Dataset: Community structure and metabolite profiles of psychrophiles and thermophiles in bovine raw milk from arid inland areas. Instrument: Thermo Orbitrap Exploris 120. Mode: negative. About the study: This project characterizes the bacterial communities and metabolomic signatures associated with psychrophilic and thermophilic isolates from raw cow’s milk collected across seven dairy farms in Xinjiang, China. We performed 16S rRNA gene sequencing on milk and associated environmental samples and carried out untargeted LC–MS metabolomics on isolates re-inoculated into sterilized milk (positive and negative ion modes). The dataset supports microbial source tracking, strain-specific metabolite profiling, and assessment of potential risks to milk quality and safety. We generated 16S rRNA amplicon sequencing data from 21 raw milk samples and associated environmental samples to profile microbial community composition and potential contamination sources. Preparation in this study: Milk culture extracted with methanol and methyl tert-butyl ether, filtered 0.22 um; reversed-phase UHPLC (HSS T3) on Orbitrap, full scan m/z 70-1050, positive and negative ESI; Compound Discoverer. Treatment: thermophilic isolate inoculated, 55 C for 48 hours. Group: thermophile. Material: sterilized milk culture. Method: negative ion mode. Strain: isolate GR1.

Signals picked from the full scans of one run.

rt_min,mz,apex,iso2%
5.27,435.2296,3.3e4,-
5.27,473.2763,1.4e4,-
5.27,272.8743,1.3e4,-
5.27,635.1274,5.6e4,-
5.27,978.5285,4.3e4,35
5.27,735.0529,2.9e4,-
5.27,987.5544,2.4e4,-
5.27,154.9990,2.3e4,-
5.27,698.1237,1.6e4,-
5.27,138.8904,1.5e4,-
5.27,185.0095,1.4e4,-
5.27,427.2140,1.3e4,-
5.27,160.9765,1.2e4,-
5.28,963.4098,4.7e4,-
5.28,324.1647,2.7e4,-
5.28,383.1879,2.2e4,-
5.28,166.0230,1.8e4,-
5.28,143.0506,1.6e4,-
5.28,941.5492,1.4e4,-
5.28,139.9993,1.2e4,-
5.28,540.3318,1.2e4,-
5.28,459.0454,2.5e4,-
5.28,690.2827,1.6e4,-
5.28,329.2341,1.4e4,-
5.28,183.9892,1.4e4,-
5.28,329.1531,1.4e4,-
5.28,531.1192,1.3e4,-
5.29,977.5256,8.2e4,-
5.29,357.1018,2.5e4,-
5.29,229.1814,1.9e4,-
5.29,288.9372,1.4e4,-
5.29,179.9893,2.6e4,-
5.29,257.1764,2.6e4,-
5.29,459.2188,1.9e4,-
5.29,591.3029,1.7e4,-
5.30,118.9271,6.9e4,-
5.30,574.3741,5.6e4,-
5.30,610.3504,4.2e4,-
5.30,377.2591,2.5e4,-
5.30,620.3790,2.4e4,-
5.30,387.9708,1.5e4,-
5.30,785.1768,4.8e4,-
5.30,572.3467,2.6e4,-
5.30,183.0303,2.3e4,-
5.30,472.2415,1.9e4,-
5.30,307.1921,1.5e4,-
5.30,608.3241,1.3e4,-
5.31,325.2028,4.7e4,-
5.31,590.3005,3.2e4,-
5.31,692.3083,1.7e4,-
5.31,215.0518,1.6e4,-
5.31,447.2197,1.4e4,-
5.31,522.0668,1.3e4,-
5.31,313.2393,8.0e4,-
5.31,118.9271,7.2e4,-
5.31,737.1602,6.6e4,-
5.31,837.0851,2.1e4,-
5.32,483.0477,1.7e4,-
5.32,618.3524,1.3e4,-
5.32,258.9997,1.5e4,-
5.32,636.3556,1.4e4,-
5.32,258.0237,1.3e4,-
5.32,378.0540,2.3e4,-
5.32,174.8875,1.6e4,-
5.33,309.1538,4.1e4,-
5.33,215.8773,1.9e4,-
5.33,114.0564,1.9e4,-
5.33,420.8649,1.5e4,-
5.33,716.5246,1.5e4,-
5.33,617.1104,9.7e4,-
5.33,351.0348,8.4e4,44
5.33,437.0719,2.9e4,-
5.34,329.1765,1.2e5,-
5.34,727.2552,7.9e4,41
5.34,350.1258,6.8e4,-
5.34,703.2183,6.7e4,-
5.34,685.2075,5.3e4,-
5.34,699.2928,4.8e4,-
5.34,292.8371,3.7e4,-
5.34,355.1880,3.2e4,-
5.34,607.2654,3.1e4,-
5.34,330.1664,3.0e4,-
5.34,315.0586,2.9e4,-
5.34,376.8579,2.7e4,-
5.34,349.1919,2.5e4,-
5.34,907.1730,2.4e4,-
5.34,196.8858,2.3e4,-
5.34,657.2462,2.3e4,-
5.34,142.9293,2.2e4,-
5.34,121.9999,2.0e4,-
5.34,183.0051,2.0e4,-
5.34,363.0791,1.9e4,-
5.34,159.9395,1.3e4,-
5.34,146.9235,1.2e4,-
5.34,745.2661,1.6e5,33
5.34,277.1815,1.1e5,-
5.34,333.1360,9.0e4,-
5.34,397.0788,9.0e4,-
5.34,558.3484,7.6e4,-
5.34,118.9271,7.5e4,-
5.34,405.0666,6.1e4,-
5.34,553.2865,6.0e4,-
5.34,122.0251,5.8e4,-
5.34,323.1070,5.4e4,-
5.34,531.3043,4.4e4,-
5.34,553.2019,3.9e4,-
5.34,585.2913,3.8e4,-
5.34,395.1060,3.8e4,-
5.34,522.2505,3.7e4,-
5.34,805.2316,3.0e4,-
5.34,561.0988,2.6e4,-
5.34,264.9451,2.2e4,-
5.34,355.1119,2.1e4,-
5.34,200.9867,1.9e4,-
5.34,382.1306,1.9e4,-
5.34,489.1790,1.9e4,-
5.34,471.1187,1.8e4,-
5.34,165.8377,1.5e4,-
5.34,483.0677,1.5e4,-
5.34,150.9983,1.5e4,-
5.35,328.1691,8.9e4,-
5.35,217.0622,4.7e4,-
5.35,597.4242,2.6e4,-
5.35,573.3598,2.6e4,-
5.35,286.9870,2.2e4,-
5.35,299.2235,2.0e4,-
5.35,230.9865,2.0e4,-
5.35,800.5467,2.0e4,-
5.35,385.0979,1.9e4,-
5.35,211.0988,1.9e4,-
5.35,379.2693,1.8e4,-
5.35,377.2893,1.6e4,-
5.35,397.0263,4.5e4,-
5.35,175.1163,3.4e4,-
5.35,318.0526,2.3e4,-
5.35,223.0981,2.2e4,-
5.35,454.3418,2.2e4,-
5.35,235.1219,2.1e4,-
5.35,370.1613,1.9e4,-
5.35,387.9711,1.9e4,-
5.35,642.0934,1.8e4,-
5.35,411.1335,1.4e4,-
5.36,275.0419,1.0e5,-
5.36,219.1234,4.3e4,-
5.36,299.0991,2.4e4,-
5.36,394.0185,2.2e4,-
5.36,535.0033,2.1e4,-
5.36,309.9929,2.1e4,-
5.36,213.0260,1.9e4,-
5.36,242.9440,1.9e4,-
5.36,340.9586,1.9e4,-
5.36,429.1979,1.6e4,-
5.36,287.2232,1.6e4,-
5.36,164.0721,1.5e4,-
5.36,340.7964,1.3e4,-
5.36,425.1978,1.9e5,-
5.36,317.8907,8.6e4,-
5.36,319.0488,6.5e4,-
5.36,536.9876,6.2e4,-
5.36,475.0363,4.4e4,-
5.36,256.8468,3.3e4,-
5.36,477.1621,3.2e4,-
5.36,256.0944,3.0e4,-
5.36,637.4219,2.8e4,-
5.36,314.8963,2.5e4,-
5.36,433.2143,2.3e4,-
5.36,492.3436,2.2e4,-
5.36,155.0102,2.0e4,-
5.36,164.0356,1.7e4,-
5.36,159.0667,1.6e4,-
5.37,318.8881,3.4e4,-
5.37,355.1588,2.8e4,-
5.37,179.0353,2.5e4,-
5.37,450.2719,2.4e4,-
5.37,354.0270,2.2e4,-
5.37,183.1031,1.6e4,-
5.37,118.9272,9.1e4,-
5.37,166.0513,8.1e4,-
5.37,594.9652,8.1e4,-
5.37,312.0958,1.8e4,-
5.37,555.9989,1.5e4,-
5.37,139.0040,1.4e4,-
5.37,191.9465,1.3e4,-
5.37,170.0180,1.2e4,-
5.38,473.0389,7.7e4,-
5.38,300.9997,3.2e4,-
5.38,442.1959,2.5e4,-
5.38,291.1976,2.4e4,-
5.38,267.1969,2.3e4,-
5.38,173.9578,1.8e4,-
5.38,277.1450,1.5e4,-
5.38,478.0213,3.3e4,-
5.38,419.0514,3.1e4,-
5.38,381.1745,2.3e4,-
5.38,276.9323,1.9e4,-
5.38,289.0548,1.8e4,-
5.38,466.0575,1.8e4,-
5.39,849.1889,5.3e4,-
5.39,715.5121,1.9e4,-
5.39,409.2451,1.9e4,-
5.39,138.9710,1.7e4,-
5.39,778.5627,1.5e4,-
5.39,193.0874,2.1e5,-
5.39,335.2237,5.7e4,-
5.39,474.0396,2.4e4,-
5.39,258.9997,2.1e4,-
5.39,200.9868,1.9e4,-
5.39,654.1653,1.5e4,-
5.39,411.3850,1.4e4,-
5.40,699.1397,5.3e4,-
5.40,443.2085,5.1e4,-
5.40,112.9554,4.0e4,-
5.40,635.1265,2.6e4,-
5.40,735.0536,2.6e4,-
5.40,762.1350,1.9e4,-
5.40,672.4699,1.8e4,-
5.40,475.2002,1.8e4,-
5.40,299.0442,1.3e4,-
5.40,971.1851,2.2e4,-
5.40,116.0357,2.2e4,-
5.40,180.9896,1.9e4,-
5.40,492.3634,1.5e4,-
5.40,144.0669,1.4e4,-
5.40,214.8332,1.2e4,-
5.41,129.0560,9.7e4,-
5.41,801.1723,8.8e4,-
5.41,118.9272,8.1e4,-
5.41,991.5409,6.2e4,45
5.41,460.0106,3.7e4,-
5.41,799.0655,2.8e4,-
5.41,399.0558,2.8e4,-
5.41,901.0963,2.6e4,-
5.41,283.1920,2.6e4,-
5.41,674.4840,1.8e4,-
5.41,698.1233,1.7e4,-
5.41,271.1206,1.5e4,-
5.41,700.9544,1.1e5,53
5.41,477.0204,8.7e4,-
5.41,591.0617,7.4e4,28
5.41,379.2111,3.0e4,-
5.41,393.1019,2.0e4,-
5.41,747.5678,1.8e4,-
5.42,698.9573,8.6e4,-
5.42,357.2077,4.4e4,-
5.42,300.9664,3.8e4,-
5.42,317.0892,3.2e4,-
5.42,198.9888,2.3e4,-
5.42,479.0193,2.2e4,-
5.42,683.0096,1.9e4,-
5.42,198.0047,1.8e4,-
5.42,174.8875,1.7e4,-
5.42,383.0718,1.3e5,-
5.42,411.1488,1.1e5,-
5.42,347.1999,7.8e4,-
5.42,325.0189,3.3e4,-
5.42,349.1968,2.3e4,-
5.42,451.3229,2.2e4,-
5.42,538.9870,1.9e4,-
5.42,647.4678,1.7e4,-
5.42,183.1030,1.7e4,-
5.42,166.9989,1.6e4,-
5.42,515.1233,1.3e4,-
5.43,327.2185,2.6e4,-
5.43,363.0655,2.2e4,-
5.43,154.9990,1.8e4,-
5.43,315.2549,1.7e4,-
5.43,183.9891,1.5e4,-
5.43,395.0445,1.4e4,-
5.43,194.8562,1.4e4,-
5.43,555.1791,1.3e4,-
5.43,685.4699,3.5e4,-
5.43,467.2622,3.4e4,-
5.43,450.2716,3.3e4,-
5.43,636.3559,2.3e4,-
5.44,507.2620,7.1e4,-
5.44,440.2431,6.7e4,37
5.44,522.2026,5.9e4,-
5.44,904.5057,3.1e4,-
5.44,367.1922,2.6e4,-
5.44,327.2548,2.1e4,-
5.44,243.1608,1.9e4,-
5.44,640.0032,1.7e4,-
5.44,144.9201,1.6e4,-
5.44,213.0562,1.4e4,-
5.44,384.0752,1.4e4,-
5.44,404.2662,1.3e4,-
5.44,553.2681,4.6e4,-
5.44,737.1596,2.0e4,-
5.44,211.0988,1.7e4,-
5.44,504.0558,1.7e4,-
5.44,312.0957,1.5e4,-
5.44,236.1059,1.4e4,-
5.44,503.0998,1.3e4,-
5.45,702.9688,2.6e4,-
5.45,153.8689,2.3e4,-
5.45,405.2320,2.2e4,-
5.45,201.9066,2.0e4,-
5.45,127.8976,1.9e4,-
5.45,918.5248,1.1e5,51
5.45,445.3542,5.1e4,-
5.45,534.1398,2.3e4,-
5.45,442.1962,2.0e4,-
5.45,647.0928,1.7e4,-
5.45,788.5458,1.6e4,-
5.45,198.9547,1.4e4,-
5.46,269.0284,5.7e4,-
5.46,118.9331,3.0e4,-
5.46,255.1971,2.9e4,-
5.46,653.1633,2.5e4,-
5.46,196.8537,1.8e4,-
5.46,201.1136,1.8e4,-
5.46,174.8874,1.6e4,-
5.46,481.2577,3.8e4,-
5.46,323.1543,2.2e4,-
5.46,466.0293,1.9e4,-
5.46,114.0200,1.6e4,-
5.47,459.0095,9.5e4,-
5.47,118.9272,7.7e4,-
5.47,383.1871,5.9e4,-
5.47,461.0086,2.3e4,-
5.47,183.0051,2.4e4,-
5.47,162.0493,1.8e4,-
5.47,164.0357,1.8e4,-
5.47,119.0352,1.7e4,-
5.47,457.2489,1.5e4,-
5.47,860.6373,1.5e4,-
5.48,914.5332,4.8e4,55
5.48,913.2023,4.7e4,-
5.48,489.2143,4.1e4,-
5.48,932.5408,3.2e4,-
5.48,455.2085,2.6e4,-
5.48,329.1531,2.4e4,-
5.48,940.5499,2.2e4,-
5.48,429.1979,2.0e4,-
5.48,146.9663,1.9e4,-
5.48,533.1383,5.2e4,-
5.48,381.2078,2.3e4,-
5.48,299.0991,1.9e4,-
5.48,431.1748,1.8e4,-
5.48,111.0454,1.7e4,-
5.48,152.0357,1.7e4,-
5.48,180.9897,1.6e4,-
5.48,224.0276,1.7e5,-
5.48,169.0146,1.5e5,-
5.48,225.0256,1.3e5,-
5.48,865.1842,9.8e4,-
5.48,285.0658,6.3e4,-
5.48,238.0838,2.6e4,-
5.48,965.1102,2.6e4,-
5.48,257.0698,2.1e4,-
5.48,466.0583,2.0e4,-
5.48,659.0116,1.9e4,-
5.48,587.1262,1.8e4,-
5.48,164.9277,1.7e4,-
5.48,227.1293,1.5e4,-
5.49,269.2128,2.0e5,-
5.49,271.0618,1.9e5,-
5.49,389.1892,6.0e4,-
5.49,469.2583,4.1e4,-
5.49,730.5409,2.5e4,-
5.49,803.5654,1.8e4,-
5.49,243.1606,1.7e4,-
5.49,193.0357,1.7e4,-
5.49,828.5760,1.6e4,-
5.49,369.1387,1.5e4,-
5.49,381.1747,1.3e4,-
5.49,929.6076,2.6e4,-
5.49,477.2661,2.0e4,-
5.49,144.9161,1.3e4,-
5.50,501.0559,1.8e5,-
5.50,151.0404,2.6e4,-
5.50,407.2477,2.3e4,-
5.50,183.9891,2.1e4,-
5.50,121.9999,1.9e4,-
5.50,137.9869,1.6e4,-
5.50,273.9724,6.7e4,-
5.50,323.1693,5.7e4,-
5.50,335.2235,5.5e4,-
5.50,243.1970,5.4e4,-
5.50,640.0025,2.4e4,-
5.50,331.2498,2.2e4,-
5.50,170.0180,1.4e4,-
5.51,863.0776,3.1e4,-
5.51,447.2195,2.8e4,-
5.51,255.9686,2.0e4,-
5.51,629.1725,2.0e4,-
5.51,382.9887,1.8e4,-
5.51,763.1523,3.9e4,-
5.51,716.9489,3.9e4,-
5.51,112.0520,2.2e4,-
5.51,510.1736,2.2e4,-
5.51,242.1767,2.0e4,-
5.51,714.9517,2.0e4,-
5.51,446.2245,2.0e4,-
5.51,647.0924,1.9e4,-
5.51,816.5766,1.8e4,-
5.51,139.0040,1.5e4,-
5.52,453.3384,6.3e4,-
5.52,409.2456,2.7e4,-
5.52,162.0493,1.9e4,-
